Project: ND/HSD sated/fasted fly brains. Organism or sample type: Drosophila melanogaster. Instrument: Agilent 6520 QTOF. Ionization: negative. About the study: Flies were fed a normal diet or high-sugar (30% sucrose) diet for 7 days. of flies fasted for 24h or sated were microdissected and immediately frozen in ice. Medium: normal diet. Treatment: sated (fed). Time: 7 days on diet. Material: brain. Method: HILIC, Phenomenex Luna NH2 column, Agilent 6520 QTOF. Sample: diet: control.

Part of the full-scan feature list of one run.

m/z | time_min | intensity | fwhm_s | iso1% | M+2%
516.800 | 25.08 | 8.0e2 | 7 | - | -
320.887 | 25.08 | 7.5e2 | 46 | - | -
373.857 | 25.08 | 7.0e2 | 18 | - | -
657.792 | 25.10 | 1.3e3 | 175 | - | -
502.838 | 25.10 | 9.4e2 | 36 | - | -
350.854 | 25.12 | 7.6e2 | 6 | - | -
364.889 | 25.13 | 1.0e3 | 98 | - | -
208.070 | 25.15 | 8.4e2 | 57 | - | -
544.847 | 25.15 | 8.0e2 | 10 | - | -
700.795 | 25.17 | 1.1e3 | 39 | - | -
198.952 | 25.18 | 1.0e3 | 10 | - | -
761.766 | 25.18 | 8.3e2 | 153 | - | -
253.019 | 25.20 | 1.1e3 | 23 | - | -
432.831 | 25.20 | 1.0e3 | 55 | 33 | -
759.770 | 25.20 | 9.3e2 | 73 | - | -
519.848 | 25.22 | 2.3e3 | 151 | - | -
138.937 | 25.23 | 1.7e3 | 86 | - | -
212.913 | 25.23 | 1.4e3 | 61 | - | -
314.887 | 25.23 | 1.3e3 | 5 | - | -
554.816 | 25.23 | 1.2e3 | 273 | - | -
275.879 | 25.23 | 9.4e2 | 43 | - | -
400.859 | 25.23 | 8.9e2 | 32 | - | -
374.851 | 25.25 | 1.5e3 | 5 | - | -
313.900 | 25.25 | 1.0e3 | 27 | - | -
478.836 | 25.25 | 8.8e2 | 40 | - | -
593.778 | 25.25 | 7.0e2 | 21 | - | -
186.974 | 25.27 | 1.7e3 | 46 | - | -
272.882 | 25.27 | 1.5e3 | 57 | - | -
1002.922 | 25.27 | 1.2e3 | 38 | - | -
306.076 | 25.27 | 8.2e2 | 41 | - | -
141.015 | 25.28 | 8.6e2 | 26 | - | -
236.910 | 25.28 | 7.2e2 | 17 | - | -
177.036 | 25.28 | 7.1e2 | 13 | - | -
380.905 | 25.30 | 2.3e3 | 119 | - | -
254.904 | 25.30 | 2.3e3 | 11 | - | -
638.783 | 25.30 | 2.2e3 | 332 | - | -
358.880 | 25.30 | 1.8e3 | 249 | - | -
441.873 | 25.30 | 1.6e3 | 50 | - | -
353.860 | 25.30 | 1.4e3 | 17 | - | -
760.767 | 25.30 | 1.3e3 | 160 | - | -
658.790 | 25.30 | 1.1e3 | 178 | - | -
637.785 | 25.30 | 1.1e3 | 123 | - | -
296.880 | 25.30 | 8.6e2 | 45 | - | -
339.896 | 25.32 | 1.2e3 | 54 | - | -
134.973 | 25.32 | 1.1e3 | 145 | - | -
431.832 | 25.32 | 9.5e2 | 45 | - | -
152.936 | 25.32 | 8.6e2 | 10 | - | -
176.980 | 25.33 | 1.0e3 | 6 | - | -
285.048 | 25.33 | 9.4e2 | 57 | - | -
235.918 | 25.33 | 9.0e2 | 39 | - | -
287.911 | 25.33 | 8.0e2 | 41 | - | -
343.995 | 25.33 | 7.5e2 | 23 | - | -
252.923 | 25.35 | 1.9e3 | 58 | - | -
295.889 | 25.35 | 8.3e2 | 37 | - | -
166.023 | 25.37 | 2.3e3 | 87 | - | -
260.919 | 25.37 | 1.7e3 | 80 | - | -
596.819 | 25.37 | 1.6e3 | 11 | - | -
374.854 | 25.37 | 1.5e3 | 14 | - | -
176.045 | 25.37 | 1.2e3 | 81 | - | -
176.976 | 25.37 | 1.1e3 | 26 | - | -
432.827 | 25.37 | 1.1e3 | 10 | - | -
317.890 | 25.37 | 8.8e2 | 71 | - | -
516.802 | 25.37 | 8.3e2 | 7 | - | -
373.863 | 25.37 | 7.7e2 | 30 | - | -
621.822 | 25.37 | 7.7e2 | 32 | - | -
175.955 | 25.37 | 7.6e2 | 46 | - | -
786.757 | 25.37 | 7.2e2 | 69 | - | -
357.883 | 25.37 | 7.1e2 | 9 | - | -
254.907 | 25.38 | 2.0e3 | 127 | - | -
441.872 | 25.38 | 1.8e3 | 93 | - | -
378.988 | 25.38 | 9.9e2 | 18 | - | -
152.931 | 25.38 | 9.8e2 | 40 | - | -
551.815 | 25.38 | 9.7e2 | 33 | - | -
392.852 | 25.38 | 8.8e2 | 18 | - | -
413.823 | 25.40 | 1.7e3 | 38 | - | -
353.856 | 25.40 | 1.4e3 | 40 | - | -
150.938 | 25.40 | 1.3e3 | 47 | - | -
143.107 | 25.40 | 9.9e2 | 11 | - | -
458.829 | 25.42 | 2.1e3 | 28 | - | -
354.856 | 25.42 | 1.6e3 | 110 | - | -
186.979 | 25.42 | 1.4e3 | 12 | - | -
198.953 | 25.42 | 9.5e2 | 11 | - | -
337.064 | 25.42 | 8.5e2 | 65 | - | -
319.890 | 25.42 | 8.1e2 | 14 | - | -
491.803 | 25.42 | 7.2e2 | 43 | - | -
390.867 | 25.45 | 1.4e3 | 67 | - | -
94.981 | 25.45 | 9.0e2 | 45 | - | -
168.963 | 25.45 | 8.7e2 | 45 | - | -
138.937 | 25.47 | 1.8e3 | 56 | - | -
734.770 | 25.47 | 1.1e3 | 100 | - | -
253.021 | 25.47 | 7.1e2 | 13 | - | -
520.849 | 25.48 | 1.6e3 | 11 | - | -
452.824 | 25.48 | 7.6e2 | 35 | - | -
612.786 | 25.50 | 1.4e3 | 85 | - | -
560.807 | 25.50 | 1.2e3 | 70 | - | -
272.886 | 25.50 | 1.0e3 | 12 | - | -
211.919 | 25.50 | 8.1e2 | 9 | - | -
699.793 | 25.50 | 8.0e2 | 36 | - | -
598.822 | 25.50 | 6.9e2 | 17 | - | -
254.958 | 25.52 | 1.2e3 | 18 | - | -
236.911 | 25.52 | 8.4e2 | 13 | - | -
198.997 | 25.52 | 7.3e2 | 43 | - | -
137.937 | 25.53 | 1.9e3 | 102 | - | -
477.839 | 25.53 | 1.8e3 | 138 | - | -
330.846 | 25.53 | 1.0e3 | 27 | - | -
581.814 | 25.53 | 8.4e2 | 45 | - | -
176.930 | 25.55 | 2.2e3 | 13 | - | -
254.906 | 25.55 | 2.0e3 | 56 | - | -
596.812 | 25.55 | 1.5e3 | 37 | - | -
379.908 | 25.55 | 1.2e3 | 48 | - | -
354.960 | 25.55 | 1.1e3 | 13 | - | -
838.743 | 25.55 | 8.3e2 | 121 | - | -
594.776 | 25.57 | 2.0e3 | 280 | - | -
535.084 | 25.57 | 9.6e2 | 23 | - | -
691.976 | 25.57 | 8.1e2 | 30 | - | -
551.821 | 25.57 | 7.3e2 | 8 | - | -
733.770 | 25.57 | 6.9e2 | 50 | - | -
533.812 | 25.58 | 1.8e3 | 53 | - | -
432.830 | 25.58 | 1.1e3 | 26 | - | -
176.980 | 25.58 | 7.8e2 | 14 | - | -
276.881 | 25.60 | 1.0e3 | 20 | - | -
413.873 | 25.62 | 1.7e3 | 18 | - | -
630.795 | 25.62 | 8.3e2 | 50 | - | -
337.064 | 25.62 | 7.6e2 | 18 | - | -
314.888 | 25.63 | 1.2e3 | 13 | - | -
330.904 | 25.65 | 1.5e3 | 8 | - | -
415.874 | 25.67 | 1.9e3 | 165 | - | -
275.881 | 25.67 | 9.8e2 | 30 | - | -
431.834 | 25.67 | 7.4e2 | 50 | - | -
291.083 | 25.67 | 7.4e2 | 40 | - | -
516.805 | 25.68 | 8.5e2 | 13 | - | -
270.929 | 25.70 | 8.2e2 | 9 | - | -
353.855 | 25.72 | 1.5e3 | 15 | - | -
314.896 | 25.72 | 1.4e3 | 6 | - | -
622.817 | 25.73 | 1.0e3 | 16 | - | -
198.955 | 25.73 | 8.4e2 | 36 | - | -
356.995 | 25.75 | 9.2e2 | 16 | - | -
374.855 | 25.77 | 1.4e3 | 31 | - | -
595.789 | 25.78 | 1.0e3 | 5 | - | -
348.859 | 25.78 | 8.3e2 | 13 | - | -
413.874 | 25.80 | 1.4e3 | 13 | - | -
253.022 | 25.80 | 9.5e2 | 6 | - | -
553.817 | 25.85 | 1.2e3 | 89 | - | -
492.799 | 25.85 | 7.7e2 | 39 | - | -
150.941 | 25.85 | 7.2e2 | 18 | - | -
330.907 | 25.87 | 1.2e3 | 7 | - | -
233.047 | 25.87 | 8.6e2 | 11 | - | -
332.885 | 25.88 | 8.7e2 | 17 | - | -
313.898 | 25.90 | 9.1e2 | 37 | - | -
378.991 | 25.90 | 7.3e2 | 54 | - | -
330.900 | 25.92 | 1.5e3 | 8 | - | -
312.982 | 25.92 | 8.8e2 | 27 | - | -
521.840 | 25.92 | 7.0e2 | 14 | - | -
272.880 | 25.93 | 1.3e3 | 18 | - | -
595.795 | 25.93 | 9.6e2 | 8 | - | -
276.882 | 26.00 | 8.0e2 | 5 | - | -
208.072 | 26.00 | 7.4e2 | 5 | - | -
413.860 | 26.02 | 1.5e3 | 6 | - | -
700.802 | 26.02 | 9.6e2 | 10 | - | -
432.837 | 26.02 | 8.3e2 | 7 | - | -
186.974 | 26.03 | 1.2e3 | 45 | - | -
176.935 | 26.03 | 1.1e3 | 11 | - | -
252.927 | 26.05 | 1.4e3 | 22 | - | -
761.771 | 26.05 | 8.5e2 | 15 | - | -
235.920 | 26.05 | 7.7e2 | 20 | - | -
295.887 | 26.05 | 7.5e2 | 11 | - | -
176.982 | 26.07 | 1.0e3 | 12 | - | -
276.932 | 26.08 | 9.1e2 | 37 | - | -
186.978 | 26.10 | 1.1e3 | 13 | - | -
655.796 | 26.10 | 9.6e2 | 14 | - | -
516.806 | 26.10 | 9.4e2 | 27 | - | -
595.802 | 26.10 | 7.6e2 | 9 | - | -
197.040 | 26.10 | 7.4e2 | 32 | - | -
276.877 | 26.10 | 7.1e2 | 11 | - | -
354.960 | 26.10 | 7.0e2 | 12 | - | -
701.799 | 26.12 | 7.0e2 | 20 | 67 | -
212.913 | 26.13 | 1.1e3 | 10 | - | -
621.823 | 26.15 | 7.5e2 | 27 | - | -
426.023 | 26.17 | 1.1e3 | 16 | - | -
630.794 | 26.17 | 7.3e2 | 33 | - | -
314.890 | 26.18 | 1.3e3 | 9 | - | -
330.846 | 26.18 | 8.2e2 | 14 | - | -
533.809 | 26.20 | 1.6e3 | 20 | - | -
252.923 | 26.20 | 1.2e3 | 7 | - | -
390.863 | 26.20 | 1.1e3 | 8 | - | -
450.830 | 26.20 | 7.0e2 | 19 | - | -
505.988 | 26.22 | 2.4e3 | 16 | 20 | -
455.837 | 26.22 | 1.8e3 | 34 | - | -
291.085 | 26.22 | 9.6e2 | 18 | - | -
255.233 | 26.22 | 8.2e2 | 48 | - | -
196.906 | 26.23 | 1.5e3 | 13 | - | -
1030.012 | 26.23 | 1.3e3 | 41 | - | -
691.976 | 26.23 | 1.1e3 | 5 | - | -
595.789 | 26.23 | 1.1e3 | 8 | - | -
1002.927 | 26.23 | 9.3e2 | 17 | - | -
313.900 | 26.23 | 7.2e2 | 20 | - | -
259.921 | 26.25 | 2.2e3 | 149 | - | -
152.933 | 26.25 | 9.5e2 | 7 | - | -
400.864 | 26.25 | 7.3e2 | 28 | - | -
287.912 | 26.27 | 8.2e2 | 18 | - | -
354.956 | 26.27 | 7.3e2 | 22 | - | -
354.859 | 26.28 | 1.1e3 | 16 | - | -
295.891 | 26.28 | 9.3e2 | 21 | - | -
735.768 | 26.28 | 6.9e2 | 67 | - | -
276.881 | 26.32 | 8.5e2 | 15 | - | -
356.843 | 26.32 | 7.3e2 | 8 | - | -
150.939 | 26.33 | 1.3e3 | 19 | - | -
285.047 | 26.33 | 8.6e2 | 45 | - | -
272.883 | 26.35 | 1.0e3 | 45 | - | -
413.823 | 26.37 | 1.3e3 | 14 | - | -
1000.921 | 26.37 | 8.5e2 | 9 | - | -
254.956 | 26.38 | 8.8e2 | 8 | - | -
550.771 | 26.38 | 8.1e2 | 12 | - | -
864.738 | 26.40 | 7.2e2 | 182 | - | -
390.862 | 26.42 | 8.7e2 | 7 | - | -
490.801 | 26.43 | 1.6e3 | 264 | - | -
196.905 | 26.47 | 1.6e3 | 20 | - | -
354.854 | 26.47 | 1.2e3 | 10 | - | -
208.068 | 26.47 | 7.7e2 | 21 | - | -
155.060 | 26.48 | 1.3e3 | 22 | - | -
639.783 | 26.48 | 1.2e3 | 170 | - | -
390.864 | 26.48 | 1.0e3 | 12 | - | -
176.978 | 26.48 | 7.2e2 | 17 | - | -
478.837 | 26.50 | 9.4e2 | 141 | - | -
313.896 | 26.50 | 7.8e2 | 11 | - | -
374.854 | 26.52 | 1.2e3 | 34 | - | -
596.811 | 26.53 | 1.5e3 | 22 | - | -
314.895 | 26.53 | 1.2e3 | 15 | - | -
596.818 | 26.57 | 1.3e3 | 20 | - | -
452.822 | 26.58 | 8.7e2 | 16 | - | -
295.885 | 26.58 | 7.8e2 | 11 | - | -
537.809 | 26.60 | 1.0e3 | 47 | - | -
640.787 | 26.60 | 7.9e2 | 7 | - | -
313.901 | 26.60 | 6.9e2 | 8 | - | -
551.819 | 26.62 | 7.9e2 | 23 | - | -
254.955 | 26.62 | 7.6e2 | 30 | - | -
254.906 | 26.65 | 1.8e3 | 62 | - | -
134.974 | 26.65 | 1.2e3 | 24 | - | -
516.798 | 26.65 | 7.9e2 | 18 | - | -
657.792 | 26.67 | 1.2e3 | 21 | - | -
186.978 | 26.67 | 9.9e2 | 9 | - | -
595.794 | 26.67 | 9.4e2 | 7 | - | -
150.940 | 26.68 | 9.0e2 | 14 | - | -
175.956 | 26.68 | 8.1e2 | 45 | - | -
356.848 | 26.68 | 6.9e2 | 33 | - | -
166.023 | 26.70 | 1.8e3 | 78 | - | -
260.918 | 26.70 | 1.5e3 | 12 | - | -
313.897 | 26.70 | 8.7e2 | 6 | - | -
198.955 | 26.70 | 7.9e2 | 32 | - | -
252.925 | 26.72 | 1.2e3 | 31 | - | -
734.770 | 26.72 | 1.1e3 | 49 | - | -
533.813 | 26.73 | 1.8e3 | 88 | - | -
655.793 | 26.73 | 1.2e3 | 71 | - | -
197.039 | 26.73 | 8.1e2 | 27 | - | -
551.808 | 26.73 | 7.2e2 | 8 | - | -
390.867 | 26.75 | 9.6e2 | 35 | - | -
364.892 | 26.75 | 9.2e2 | 26 | - | -
176.979 | 26.75 | 6.9e2 | 16 | - | -
736.771 | 26.77 | 7.4e2 | 23 | - | -
492.799 | 26.78 | 7.8e2 | 42 | - | -
672.755 | 26.78 | 7.7e2 | 16 | - | -
413.874 | 26.80 | 1.8e3 | 9 | - | -
155.060 | 26.80 | 1.1e3 | 9 | - | -
233.047 | 26.80 | 8.1e2 | 7 | - | -
235.921 | 26.82 | 8.7e2 | 15 | - | -
716.760 | 26.82 | 8.4e2 | 49 | - | -
683.797 | 26.82 | 7.0e2 | 13 | - | -
313.902 | 26.83 | 8.0e2 | 6 | - | -
337.063 | 26.83 | 8.0e2 | 15 | - | -
275.886 | 26.85 | 7.1e2 | 7 | - | -
733.765 | 26.87 | 8.1e2 | 11 | - | -
597.818 | 26.87 | 7.1e2 | 50 | - | -
253.020 | 26.87 | 7.0e2 | 14 | - | -
544.842 | 26.88 | 8.0e2 | 26 | - | -
371.872 | 26.90 | 1.6e3 | 15 | - | -
761.767 | 26.90 | 9.2e2 | 73 | - | -
276.883 | 26.90 | 8.8e2 | 32 | - | -
553.817 | 26.92 | 1.2e3 | 61 | - | -
516.818 | 26.92 | 7.7e2 | 6 | - | -
622.823 | 26.93 | 1.4e3 | 82 | - | -
742.758 | 26.93 | 7.5e2 | 16 | - | -
176.932 | 26.95 | 1.5e3 | 60 | - | -
663.786 | 26.95 | 1.3e3 | 8 | 61 | -
560.805 | 26.95 | 1.3e3 | 87 | - | -
374.853 | 26.95 | 1.2e3 | 44 | - | -
637.786 | 26.95 | 1.1e3 | 55 | - | -
559.805 | 26.95 | 7.5e2 | 34 | - | -
295.887 | 26.95 | 7.4e2 | 7 | - | -
275.881 | 26.97 | 1.1e3 | 9 | - | -
252.923 | 26.97 | 9.1e2 | 4 | - | -
597.817 | 26.97 | 8.8e2 | 25 | - | -
441.872 | 26.98 | 2.1e3 | 67 | - | -
759.770 | 26.98 | 8.7e2 | 41 | - | -
312.985 | 26.98 | 8.1e2 | 12 | - | -
699.795 | 26.98 | 7.9e2 | 68 | - | -
288.910 | 27.00 | 2.3e3 | 33 | - | -
502.837 | 27.00 | 1.2e3 | 27 | - | -
358.879 | 27.00 | 1.2e3 | 38 | 36 | -
374.857 | 27.00 | 1.0e3 | 12 | - | -
330.847 | 27.00 | 8.9e2 | 49 | - | -
455.835 | 27.02 | 1.9e3 | 328 | - | -
432.833 | 27.02 | 9.0e2 | 25 | - | -
362.895 | 27.02 | 7.3e2 | 17 | - | -
353.858 | 27.03 | 1.7e3 | 68 | - | -
682.790 | 27.03 | 1.6e3 | 228 | 61 | -
272.883 | 27.03 | 1.0e3 | 31 | - | -
319.889 | 27.03 | 1.0e3 | 42 | - | -
640.781 | 27.03 | 9.9e2 | 210 | - | -
431.834 | 27.03 | 9.5e2 | 51 | - | -
150.939 | 27.03 | 8.1e2 | 26 | - | -
415.874 | 27.05 | 2.4e3 | 137 | - | -
499.843 | 27.05 | 1.9e3 | 97 | - | -
138.936 | 27.05 | 1.6e3 | 48 | - | -
186.974 | 27.05 | 1.6e3 | 81 | - | -
253.020 | 27.05 | 1.0e3 | 7 | - | -
733.768 | 27.05 | 7.4e2 | 3 | - | -
838.747 | 27.05 | 7.4e2 | 39 | - | -
343.994 | 27.05 | 7.2e2 | 31 | - | -
521.848 | 27.05 | 7.0e2 | 60 | - | -
380.905 | 27.07 | 2.4e3 | 113 | - | -
596.816 | 27.07 | 1.6e3 | 51 | - | -
657.794 | 27.07 | 1.3e3 | 33 | - | -
226.009 | 27.07 | 1.0e3 | 11 | 34 | -
580.814 | 27.08 | 2.1e3 | 280 | - | -
520.847 | 27.10 | 2.0e3 | 170 | - | -
196.908 | 27.10 | 1.7e3 | 18 | - | -
332.895 | 27.10 | 8.2e2 | 8 | - | -
372.866 | 27.12 | 1.8e3 | 52 | - | -
413.823 | 27.12 | 1.6e3 | 13 | - | -
314.898 | 27.12 | 1.4e3 | 11 | - | -
59.015 | 27.12 | 7.1e2 | 25 | - | -
477.840 | 27.13 | 1.8e3 | 153 | - | -
416.872 | 27.13 | 1.7e3 | 258 | - | -
371.868 | 27.13 | 1.6e3 | 142 | - | -
330.908 | 27.13 | 1.5e3 | 57 | - | -
255.232 | 27.13 | 1.4e3 | 11 | - | -
700.797 | 27.13 | 1.3e3 | 107 | 70 | -
379.909 | 27.13 | 1.2e3 | 75 | - | -
317.891 | 27.13 | 1.0e3 | 26 | - | -
287.910 | 27.13 | 1.0e3 | 19 | - | -
734.769 | 27.13 | 1.0e3 | 65 | - | -
621.824 | 27.13 | 9.8e2 | 36 | - | -
537.803 | 27.13 | 9.3e2 | 21 | - | -
252.925 | 27.13 | 8.5e2 | 15 | - | -
459.829 | 27.13 | 6.9e2 | 57 | - | -
442.870 | 27.15 | 1.6e3 | 149 | - | -
212.911 | 27.15 | 1.3e3 | 12 | - | -
276.880 | 27.15 | 9.7e2 | 19 | - | -
581.811 | 27.15 | 9.3e2 | 31 | - | -
400.863 | 27.15 | 8.5e2 | 19 | - | -
544.849 | 27.15 | 7.3e2 | 26 | - | -
260.920 | 27.17 | 1.7e3 | 66 | - | -
681.793 | 27.17 | 1.1e3 | 202 | - | -
282.047 | 27.17 | 7.6e2 | 4 | - | -
354.954 | 27.18 | 1.1e3 | 14 | - | -
458.830 | 27.20 | 2.4e3 | 207 | - | -
354.856 | 27.20 | 1.6e3 | 63 | - | -
196.904 | 27.22 | 1.4e3 | 8 | - | -
364.893 | 27.22 | 1.1e3 | 17 | - | -
208.070 | 27.22 | 1.0e3 | 18 | - | -
174.059 | 27.22 | 9.9e2 | 46 | - | -
276.109 | 27.22 | 9.3e2 | 4 | - | -
699.799 | 27.22 | 7.1e2 | 12 | - | -
399.862 | 27.23 | 1.5e3 | 206 | - | -
176.046 | 27.23 | 1.4e3 | 35 | - | -
623.823 | 27.23 | 7.3e2 | 36 | - | -
413.853 | 27.25 | 1.5e3 | 7 | - | -
176.933 | 27.25 | 1.3e3 | 10 | - | -
416.267 | 27.25 | 1.1e3 | 24 | - | -
330.984 | 27.25 | 8.6e2 | 22 | - | -
285.049 | 27.27 | 1.0e3 | 17 | - | -
283.266 | 27.27 | 9.1e2 | 15 | - | -
915.064 | 27.27 | 8.5e2 | 9 | - | -
563.368 | 27.27 | 8.1e2 | 8 | - | -
381.905 | 27.27 | 7.7e2 | 32 | - | -
293.176 | 27.27 | 7.7e2 | 18 | - | -
684.786 | 27.27 | 7.6e2 | 41 | - | -
983.999 | 27.27 | 7.2e2 | 38 | - | -
235.182 | 27.28 | 1.5e3 | 69 | - | -
312.982 | 27.28 | 9.2e2 | 8 | - | -
285.098 | 27.30 | 8.0e2 | 51 | - | -
270.935 | 27.32 | 8.6e2 | 7 | - | -
914.718 | 27.32 | 8.1e2 | 9 | 91 | -
198.954 | 27.32 | 7.2e2 | 39 | - | -
171.139 | 27.33 | 1.0e3 | 22 | - | -
176.984 | 27.33 | 7.3e2 | 10 | - | -
617.413 | 27.35 | 9.5e2 | 9 | - | -
923.733 | 27.37 | 2.3e3 | 11 | 149 | -
693.449 | 27.37 | 1.2e3 | 8 | 46 | -
314.897 | 27.37 | 1.0e3 | 5 | - | -
968.003 | 27.37 | 8.1e2 | 18 | - | -
276.927 | 27.37 | 7.7e2 | 14 | - | -
773.424 | 27.38 | 1.2e3 | 12 | 52 | -
929.393 | 27.38 | 9.9e2 | 13 | 64 | -
669.449 | 27.38 | 8.9e2 | 9 | - | -
312.986 | 27.38 | 7.7e2 | 6 | - | -
825.398 | 27.38 | 7.1e2 | 12 | - | -
413.874 | 27.40 | 1.9e3 | 22 | - | -
933.077 | 27.40 | 1.1e3 | 10 | 164 | -
671.466 | 27.42 | 1.7e3 | 10 | 38 | -
